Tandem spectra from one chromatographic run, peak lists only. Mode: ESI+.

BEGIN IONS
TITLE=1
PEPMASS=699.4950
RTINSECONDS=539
117.0935 1
175.1377 1
349.1906 1
389.2592 1
447.3013 1
505.3456 1
563.3912 1
696.4808 1
697.4846 1
699.4951 100
END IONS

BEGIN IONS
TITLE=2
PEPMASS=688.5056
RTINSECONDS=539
117.0932 52
157.1261 25
175.1365 44
186.1297 12
233.1819 17
313.2050 29
331.2160 29
371.2475 18
389.2598 49
390.2598 16
447.3046 65
503.3318 13
505.3474 52
506.3601 14
563.3876 44
621.4333 29
622.4384 13
655.4532 24
679.4778 24
685.4969 54
686.4716 100
686.9696 48
END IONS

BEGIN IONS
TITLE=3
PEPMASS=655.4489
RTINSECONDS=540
87.0458 2
89.0622 1
305.1651 10
311.3052 4
337.1116 8
338.1158 9
339.1183 2
485.3549 1
632.4537 4
632.9522 4
633.4501 1
643.1745 1
643.3742 2
651.9889 2
652.0820 2
652.1772 4
652.4298 7
652.7574 4
652.9473 4
653.0933 2
653.4509 13
655.4484 100
END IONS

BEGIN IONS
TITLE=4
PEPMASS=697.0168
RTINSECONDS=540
117.0938 59
157.1075 31
175.1368 51
186.1289 29
233.1800 45
311.3015 22
313.2066 21
331.2162 35
389.2617 52
390.2662 26
447.3053 70
505.3486 74
563.3947 59
621.4351 47
679.4771 40
680.4845 19
693.4755 89
693.5460 20
694.4211 21
694.4765 100
694.6574 20
695.4795 61
END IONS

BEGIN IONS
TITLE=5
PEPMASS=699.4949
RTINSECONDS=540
117.0935 1
389.2619 1
447.3024 1
505.3479 1
563.3912 1
696.4783 1
697.4783 1
699.4952 100
END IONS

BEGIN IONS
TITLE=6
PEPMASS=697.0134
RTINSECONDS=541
115.0786 17
117.0940 50
157.1071 39
175.1366 45
186.1292 21
233.1775 24
313.2036 23
331.2167 21
349.1863 24
371.2513 30
389.2603 60
447.3039 62
505.3462 55
563.3915 46
621.4364 36
664.4561 22
679.4854 30
693.4745 100
694.4813 69
695.4783 62
END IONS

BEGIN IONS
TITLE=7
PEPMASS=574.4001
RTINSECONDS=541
261.1166 9
337.1113 13
338.1070 4
365.1474 6
571.4384 92
572.4373 35
574.4015 100
END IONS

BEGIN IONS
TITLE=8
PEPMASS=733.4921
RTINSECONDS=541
699.3729 3
699.4256 6
699.4951 100
699.9214 5
699.9988 90
700.4974 43
701.0012 14
701.5063 3
702.4700 7
707.4795 3
707.9767 5
729.5300 5
730.0250 4
730.4570 4
730.5062 10
730.5736 5
730.8460 4
731.0304 3
731.1810 6
731.2451 3
731.4893 14
731.5447 29
END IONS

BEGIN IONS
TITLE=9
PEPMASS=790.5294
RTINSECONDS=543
133.0893 2
144.0813 2
177.1140 2
184.0775 10
365.1453 4
397.2805 4
415.2898 4
437.2448 5
445.2323 3
724.9793 2
786.5586 2
786.9612 2
787.2144 3
787.4694 2
787.5613 12
788.0317 4
788.5733 9
789.0248 3
790.5262 100
END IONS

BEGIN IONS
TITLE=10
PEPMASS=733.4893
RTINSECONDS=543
201.1695 3
357.2883 13
698.4892 7
698.9865 3
699.4943 100
699.9972 82
700.5002 46
701.0004 17
702.4703 3
702.9733 3
707.4824 5
707.9642 4
709.3224 3
730.0079 4
730.1478 3
730.5331 14
730.8547 5
730.9903 5
731.0782 3
731.5399 25
731.6317 3
731.9600 3
END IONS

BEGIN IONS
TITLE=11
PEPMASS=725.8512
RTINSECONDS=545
117.0952 2
157.1068 2
186.1281 2
380.2559 2
389.2626 2
409.2791 1
438.2998 3
447.3094 2
467.3218 2
496.3387 2
525.3580 1
563.3857 1
583.4036 1
621.3435 3
621.4341 2
622.4367 1
679.4799 2
713.8239 1
722.4957 2
723.4152 2
723.5067 5
725.8524 100
END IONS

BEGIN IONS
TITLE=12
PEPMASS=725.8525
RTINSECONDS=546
117.0938 2
380.2504 2
389.2562 2
409.2771 2
438.3000 1
438.7988 1
447.3046 3
467.3253 3
496.3451 2
505.3466 2
525.3635 2
563.3840 1
593.3417 2
599.4411 3
600.4523 2
621.3372 2
679.4709 1
722.4391 1
722.8281 2
723.4103 4
723.5143 4
725.8517 100
END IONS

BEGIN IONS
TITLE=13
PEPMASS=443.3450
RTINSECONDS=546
179.0735 4
259.0421 5
333.1184 6
389.1769 8
440.3712 10
441.3224 4
441.3637 3
443.3424 100
END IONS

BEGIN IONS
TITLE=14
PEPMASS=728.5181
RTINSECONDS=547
599.4400 3
724.9896 18
725.5168 88
725.8524 100
725.9907 6
726.1860 70
726.5192 35
726.8564 11
728.5165 69
END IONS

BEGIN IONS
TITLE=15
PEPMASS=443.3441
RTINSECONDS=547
179.0726 7
259.0435 3
315.1002 3
389.1785 5
440.3716 7
441.3398 6
443.3446 100
END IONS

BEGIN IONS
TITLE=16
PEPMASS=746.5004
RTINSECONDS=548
133.0891 3
166.0940 2
184.0756 2
226.9552 3
357.2889 4
393.2173 5
707.5916 2
725.5196 18
725.8486 18
726.1857 15
726.5202 6
726.8584 3
743.1891 2
743.4730 6
743.5455 8
744.0193 5
744.4232 2
744.5408 5
746.4990 100
END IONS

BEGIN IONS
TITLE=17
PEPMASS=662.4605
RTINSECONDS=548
101.0639 3
210.1261 4
599.4417 20
621.4169 4
633.4304 4
658.9439 34
659.4502 38
659.5219 41
659.9514 16
660.3890 3
660.4565 20
660.5292 15
660.5996 10
660.7896 10
660.9492 5
662.4564 100
END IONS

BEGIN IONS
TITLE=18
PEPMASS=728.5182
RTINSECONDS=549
599.4442 2
724.9893 11
725.5160 52
725.8505 59
725.9890 3
726.1848 39
726.5198 19
726.8531 7
728.5172 100
END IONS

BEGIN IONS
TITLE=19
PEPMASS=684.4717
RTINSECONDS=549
311.3080 1
337.1179 2
341.2698 2
365.1495 2
366.1539 2
367.1526 1
385.2421 1
505.3441 2
661.4659 4
661.9636 3
669.5828 2
669.8047 2
670.2009 2
680.4518 2
680.9598 28
681.2339 1
681.4620 17
681.9640 6
682.4804 5
684.4709 100
END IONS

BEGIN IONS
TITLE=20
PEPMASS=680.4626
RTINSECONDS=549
226.9586 2
337.1133 49
338.1182 9
365.0919 4
365.1445 100
366.1096 3
366.1490 19
538.5305 5
661.4791 3
661.9681 3
670.0042 2
677.4658 19
677.9626 14
678.2097 5
678.4082 3
678.4697 11
678.5992 6
678.7991 4
680.4583 76
END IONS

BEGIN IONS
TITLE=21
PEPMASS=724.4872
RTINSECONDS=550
117.0934 11
175.1364 9
186.1285 6
233.1807 5
313.2066 5
331.2158 4
389.2622 9
409.2754 4
438.3005 6
447.3041 15
467.3159 5
505.3441 10
563.3945 9
593.3373 8
599.4468 9
621.3444 11
621.4348 8
622.3394 4
679.4761 7
720.9927 5
721.5043 7
724.4857 100
END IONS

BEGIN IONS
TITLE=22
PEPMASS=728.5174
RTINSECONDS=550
117.0943 1
175.1373 1
389.2579 1
447.3032 1
505.3466 1
563.3879 1
621.4313 1
724.9884 4
725.5154 24
725.7427 1
725.8511 27
725.9938 1
726.0786 1
726.1852 20
726.5199 11
726.8541 3
728.5178 100
END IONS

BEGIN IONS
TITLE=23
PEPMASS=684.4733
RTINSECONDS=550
87.0459 1
99.0845 1
338.1179 1
365.1422 1
366.1429 1
367.1487 1
622.4420 1
661.4714 5
661.9670 2
662.4750 1
669.8141 1
670.1863 1
680.4587 1
680.9592 25
681.4625 21
681.9612 6
682.4700 3
682.9710 2
684.4719 100
END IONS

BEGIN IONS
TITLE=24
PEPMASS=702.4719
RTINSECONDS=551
87.0473 2
117.0938 5
157.1261 3
226.9575 5
305.1655 2
349.1920 3
365.1445 10
438.8015 2
698.9903 13
699.4958 48
699.6554 2
699.9932 37
700.2355 2
700.4977 18
700.8177 3
702.4729 100
END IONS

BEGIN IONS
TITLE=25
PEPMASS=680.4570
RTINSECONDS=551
87.0463 4
166.0908 3
337.1123 44
338.1205 7
365.1449 100
366.1479 18
367.1516 4
538.5205 3
661.4619 9
661.9651 3
670.0064 3
677.3495 2
677.4678 13
677.9571 2
678.2065 3
678.4009 8
678.4733 11
678.5892 2
678.7917 3
680.4589 87
END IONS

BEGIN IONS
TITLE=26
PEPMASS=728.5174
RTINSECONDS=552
117.0934 1
389.2609 1
447.3015 1
505.3486 1
563.3868 1
679.4797 1
724.9874 2
725.5164 16
725.8513 19
725.9945 1
726.1862 13
726.5209 7
726.8535 3
728.5170 100
END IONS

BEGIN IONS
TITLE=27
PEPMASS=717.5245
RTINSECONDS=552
99.0833 27
117.0938 100
157.1073 52
175.1368 67
186.1292 36
233.1816 29
313.2064 40
331.2168 44
389.2596 76
409.2783 32
438.2992 35
447.3016 94
467.3236 37
467.8233 37
496.3421 36
505.3480 94
563.3925 56
621.4271 47
679.4805 48
680.4652 33
684.4700 28
715.5471 63
END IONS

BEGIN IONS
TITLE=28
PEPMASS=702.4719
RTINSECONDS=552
87.0461 3
108.0890 4
117.0927 3
158.9671 3
226.9572 18
233.1808 2
262.1435 3
305.1615 3
362.9370 4
365.1462 13
401.2408 3
678.3956 3
698.9865 8
699.1656 3
699.3291 3
699.4120 4
699.4932 40
699.9947 29
700.4999 19
700.6356 3
700.7816 3
702.4726 100
END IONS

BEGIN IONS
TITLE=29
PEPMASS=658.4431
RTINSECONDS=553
133.0870 4
261.1372 3
305.1615 8
634.3647 3
643.3777 4
655.1462 3
655.4511 24
655.9566 11
656.4509 10
656.4941 7
656.9396 5
658.4454 100
END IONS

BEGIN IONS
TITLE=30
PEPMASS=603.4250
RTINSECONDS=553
365.1441 7
366.1473 3
590.1612 3
600.4210 7
600.4639 8
600.9238 5
601.3606 4
601.4285 34
603.4232 100
END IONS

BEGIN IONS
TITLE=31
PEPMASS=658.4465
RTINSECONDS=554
166.0934 4
188.1068 3
226.9590 4
247.1184 3
375.2185 3
626.9483 3
643.5745 3
655.4586 11
655.9518 3
656.4605 7
658.4479 100
END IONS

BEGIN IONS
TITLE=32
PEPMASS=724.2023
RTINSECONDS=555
99.0818 25
117.0935 89
157.1097 27
157.1225 34
175.1372 60
186.1290 41
233.1812 27
313.2070 39
331.2186 26
389.2594 66
390.2645 26
409.2778 32
447.3043 100
448.3104 32
467.3235 28
505.3472 86
563.3889 70
621.4307 71
679.4741 47
720.9769 29
721.5001 53
722.4972 27
END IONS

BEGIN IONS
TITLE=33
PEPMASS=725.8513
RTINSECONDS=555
115.0775 1
117.0941 3
157.1066 2
175.1381 2
186.1277 2
233.1795 2
337.1119 2
389.2630 3
409.2766 2
438.3001 3
447.3062 4
467.3207 2
496.3448 2
505.3458 5
525.3623 2
563.3928 3
621.4373 3
622.4333 1
679.4807 3
680.4836 2
723.5228 2
725.8518 100
END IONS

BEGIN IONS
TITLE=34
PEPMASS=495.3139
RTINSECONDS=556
90.9781 6
158.9659 9
226.9568 8
400.8611 2
493.3435 7
493.6746 6
495.3123 100
END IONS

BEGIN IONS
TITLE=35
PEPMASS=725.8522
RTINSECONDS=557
117.0938 1
157.1064 1
175.1363 1
186.1302 1
215.1504 1
337.1133 1
380.2541 1
389.2619 2
409.2787 1
438.3021 2
447.3032 2
467.3183 2
496.3426 2
505.3487 2
554.3905 1
563.3916 2
621.4316 2
667.3532 1
679.4791 2
723.4136 3
723.5464 1
725.8525 100
END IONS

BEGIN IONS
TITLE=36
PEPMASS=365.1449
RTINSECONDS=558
90.9792 47
158.9677 36
184.8927 5
226.9570 14
243.1075 11
300.8913 10
365.1458 100
END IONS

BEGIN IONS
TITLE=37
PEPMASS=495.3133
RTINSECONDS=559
90.9788 12
158.9679 24
184.8936 5
226.9581 14
493.6838 5
495.3107 100
END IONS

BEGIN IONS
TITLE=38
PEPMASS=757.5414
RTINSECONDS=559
117.0932 1
186.1250 1
226.9586 1
337.1062 1
445.2454 1
447.2989 1
561.3770 1
563.3921 1
725.8494 1
727.5077 1
728.0237 1
728.5173 2
729.0203 1
753.5112 1
754.0059 2
754.1843 1
754.5248 6
755.0135 1
755.5314 4
755.5800 5
756.0365 1
757.5403 100
END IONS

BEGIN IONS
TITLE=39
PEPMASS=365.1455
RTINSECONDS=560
90.9782 27
105.0333 6
158.9671 26
184.8923 5
226.9583 10
243.1111 5
300.8952 10
365.1445 100
END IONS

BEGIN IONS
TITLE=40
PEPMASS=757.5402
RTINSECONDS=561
117.0951 1
175.1371 1
226.9565 1
389.2610 1
447.3065 1
505.3457 1
563.3932 1
621.4310 1
754.0107 1
754.5244 3
755.0152 1
755.5270 1
755.5854 2
757.5399 100
END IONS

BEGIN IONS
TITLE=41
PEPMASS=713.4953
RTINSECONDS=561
108.0893 3
115.0770 2
117.0923 3
175.1368 3
313.2093 2
380.2547 2
389.2630 3
409.2775 4
438.2982 3
447.3027 3
467.3212 4
496.3430 3
505.3482 3
563.3951 3
679.4764 3
690.4963 3
690.9940 3
709.9823 3
710.4934 2
711.5081 3
711.5512 4
713.4940 100
END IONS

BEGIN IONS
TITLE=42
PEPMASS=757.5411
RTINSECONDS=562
175.1374 1
186.1290 1
389.2601 1
447.3045 1
505.3488 1
563.3889 1
621.4322 1
679.4778 1
754.5133 1
755.5844 1
757.5394 100
END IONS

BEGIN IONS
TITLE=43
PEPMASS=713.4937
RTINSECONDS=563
117.0931 3
175.1343 2
313.2046 2
380.2552 2
409.2756 3
438.2982 3
447.3094 4
467.3251 4
496.3468 4
496.8450 2
505.3450 2
525.3644 3
583.4045 2
621.4337 3
679.4814 2
690.5013 2
690.9936 2
709.9847 3
710.4861 4
710.9745 2
711.5044 3
713.4935 100
END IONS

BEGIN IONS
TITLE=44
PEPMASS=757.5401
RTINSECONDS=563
117.0936 1
389.2620 1
447.3049 1
505.3479 1
563.3901 1
621.4330 1
679.4807 1
755.5815 1
757.5402 100
END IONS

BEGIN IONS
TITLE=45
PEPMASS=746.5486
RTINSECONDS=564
117.0937 24
157.1259 11
175.1367 21
233.1816 12
313.2079 12
331.2173 13
389.2608 30
447.3062 33
505.3482 28
563.3928 16
564.3939 7
621.4374 15
622.4343 12
679.4767 19
680.4854 7
725.5168 83
725.8555 100
726.1884 56
726.5250 30
737.5185 12
743.5641 8
744.5287 10
END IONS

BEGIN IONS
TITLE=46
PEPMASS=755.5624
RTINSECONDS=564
117.0942 62
157.1053 20
175.1382 43
186.1282 45
215.1486 20
233.1815 28
313.2074 28
389.2614 73
447.3050 100
505.3479 80
563.3896 79
564.4009 24
621.4363 70
622.4329 22
679.4790 65
680.4787 20
737.5240 48
738.5218 20
752.5414 30
753.5050 67
753.5615 49
754.0090 30
END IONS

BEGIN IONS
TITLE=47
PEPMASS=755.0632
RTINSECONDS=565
99.0824 32
117.0934 43
157.1078 31
175.1372 51
186.1296 50
233.1793 22
313.2073 22
331.2199 30
389.2624 54
447.3033 100
448.3063 22
505.3469 69
563.3876 68
621.4355 63
622.4405 26
679.4783 48
680.4805 24
737.5201 36
738.5167 21
751.5333 38
752.5407 31
753.5078 44
END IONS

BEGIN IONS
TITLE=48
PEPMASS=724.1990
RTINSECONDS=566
175.1369 15
351.2328 18
380.2541 18
389.2580 28
409.2802 37
438.3011 42
447.3053 24
467.3230 30
467.8200 18
496.3434 30
496.8459 17
505.3452 19
525.3677 31
554.3936 15
563.3902 22
621.4351 20
679.4825 31
720.5040 62
721.0034 100
721.5063 98
722.0041 27
722.5115 43
END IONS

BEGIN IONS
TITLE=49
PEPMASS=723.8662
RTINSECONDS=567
157.1066 12
342.2297 12
380.2556 13
389.2605 11
409.2769 23
438.2987 24
438.8009 15
447.3031 17
467.3238 21
467.8232 10
496.3407 19
496.8427 12
505.3448 12
525.3694 14
554.3857 15
563.3936 13
621.4323 16
679.4784 14
720.5037 86
721.0041 87
721.5076 100
722.0046 20
END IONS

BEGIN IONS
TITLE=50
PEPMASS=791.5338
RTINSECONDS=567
365.1428 3
756.5357 6
757.0334 4
757.4329 2
757.5402 100
758.0428 84
758.5429 46
759.0432 16
759.5452 5
787.5656 2
788.5668 3
789.5881 5
END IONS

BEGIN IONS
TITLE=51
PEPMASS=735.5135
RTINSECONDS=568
99.0844 3
108.0884 6
115.0777 3
117.0939 5
158.9660 5
175.1361 5
226.9598 5
691.4709 3
731.9833 8
732.4474 5
732.4988 11
732.5848 5
732.8500 3
733.1896 4
733.4975 11
735.5083 100
END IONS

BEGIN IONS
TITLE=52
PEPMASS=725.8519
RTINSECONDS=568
371.2504 1
380.2554 1
389.2622 1
409.2791 1
409.7805 1
438.2989 2
438.8076 1
447.3033 1
467.3224 2
496.3442 2
496.8472 1
505.3484 1
525.3657 1
525.8625 1
554.3878 1
563.3896 1
583.4164 1
621.4322 1
679.4761 1
722.5072 1
723.5150 1
725.8520 100
END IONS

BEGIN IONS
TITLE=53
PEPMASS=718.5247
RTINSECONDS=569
117.0939 55
351.2312 40
380.2570 90
380.7609 43
389.2612 75
409.2769 95
409.7808 55
438.2998 100
438.8009 54
447.3027 64
467.3188 92
467.8236 61
496.3422 89
496.8442 49
505.3495 34
525.3629 45
554.3853 38
563.3965 30
583.4119 45
679.4830 45
715.4992 30
715.5460 39
END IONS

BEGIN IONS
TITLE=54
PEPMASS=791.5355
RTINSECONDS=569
184.0777 3
365.1440 3
725.5208 4
725.8527 2
756.5255 7
757.0358 8
757.3447 2
757.4290 2
757.5407 100
758.0420 94
758.5424 44
759.0453 23
759.5475 4
765.5193 2
787.5593 9
788.0648 8
788.5803 6
788.8993 4
789.2201 3
789.5382 5
789.5836 8
791.5453 6
END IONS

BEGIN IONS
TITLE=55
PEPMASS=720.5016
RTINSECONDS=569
117.0934 29
175.1376 26
351.2339 30
380.2536 50
389.2608 45
409.2780 58
409.7803 38
438.2981 63
438.8014 32
447.3049 40
467.3206 71
467.8249 31
496.3433 59
496.8431 37
505.3464 25
525.3636 47
525.8660 23
554.3846 29
583.4098 23
621.4373 22
679.4776 24
720.5019 100
END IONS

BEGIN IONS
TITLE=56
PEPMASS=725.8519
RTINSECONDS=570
186.1282 1
351.2366 1
380.2555 1
389.2613 1
409.2787 2
409.7792 1
438.2995 2
438.8014 1
447.3000 1
467.3216 2
467.8229 1
496.3436 2
505.3501 1
525.3657 1
554.3868 1
563.3895 1
583.4097 1
621.4319 1
679.4798 1
722.5065 1
723.4932 1
725.8519 100
END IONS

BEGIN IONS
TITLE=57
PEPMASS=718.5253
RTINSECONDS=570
117.0933 48
313.2098 28
351.2367 36
380.2575 58
380.7565 48
389.2593 49
409.2791 81
409.7777 33
438.2994 100
438.8023 47
447.3051 57
467.3199 80
467.8224 45
496.3413 57
496.8382 29
505.3515 34
525.3659 34
554.3887 57
563.3881 43
583.4101 29
679.4771 35
715.5513 42
END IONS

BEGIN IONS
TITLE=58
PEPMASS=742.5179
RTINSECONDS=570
87.0449 3
115.0779 2
157.1054 3
175.1385 2
389.2603 3
445.2890 2
447.3028 3
505.3522 3
563.3875 3
621.4371 2
679.4761 3
719.5123 2
720.0150 2
725.5172 17
725.8563 8
726.1881 2
738.5242 2
739.4861 2
739.5872 7
740.5250 3
740.5895 7
742.5154 100
END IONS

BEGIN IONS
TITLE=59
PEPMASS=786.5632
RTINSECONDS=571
184.0779 2
186.1324 1
243.2138 1
260.2434 1
389.2612 1
447.3007 1
466.8784 1
534.8665 1
621.4453 1
725.5052 2
737.5159 1
756.5371 3
757.0331 2
757.5428 13
758.0392 9
758.5430 2
783.5652 4
783.6186 8
784.2814 1
784.5327 2
784.6135 4
786.5610 100
END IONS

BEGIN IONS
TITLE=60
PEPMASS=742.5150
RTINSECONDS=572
87.0463 1
117.0945 1
226.9574 1
337.1093 1
389.2548 1
447.3030 2
505.3462 2
563.3882 1
621.4324 1
679.4745 2
719.1426 1
719.5016 2
720.0055 2
720.5193 2
725.5214 10
725.8515 7
726.1840 3
739.4722 1
739.5864 5
740.5111 2
740.5972 3
742.5152 100
END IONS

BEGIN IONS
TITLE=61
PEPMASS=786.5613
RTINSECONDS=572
117.0928 1
157.1067 1
260.2418 1
389.2604 1
447.3054 1
505.3467 1
563.3917 1
621.4387 1
738.5211 1
756.5425 1
757.5378 3
758.0388 1
783.5247 1
783.5601 1
783.6139 4
784.5181 1
784.5624 1
784.6174 2
786.5618 100
END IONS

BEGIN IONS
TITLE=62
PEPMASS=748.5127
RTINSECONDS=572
175.1371 3
331.2224 2
447.2980 2
505.3465 2
725.5159 84
725.8525 100
726.1861 65
726.5218 31
726.8556 17
727.1904 8
727.5251 2
744.8648 8
745.1966 12
745.5423 10
745.8642 3
746.5378 3
746.8432 2
748.5036 3
END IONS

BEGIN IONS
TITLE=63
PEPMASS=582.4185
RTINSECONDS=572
158.9672 5
226.9558 5
240.9271 13
267.1657 5
308.9200 5
330.8946 9
337.1148 4
348.9070 5
376.9061 3
380.8801 3
579.4210 8
579.9146 6
580.4181 18
582.4184 100
END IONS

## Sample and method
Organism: Homo sapiens
Instrument: impact
Sample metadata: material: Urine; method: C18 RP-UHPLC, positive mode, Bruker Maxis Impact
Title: SEED - Disease-associated microbial species, for disease diagnosis and preventionof Type I diabetes
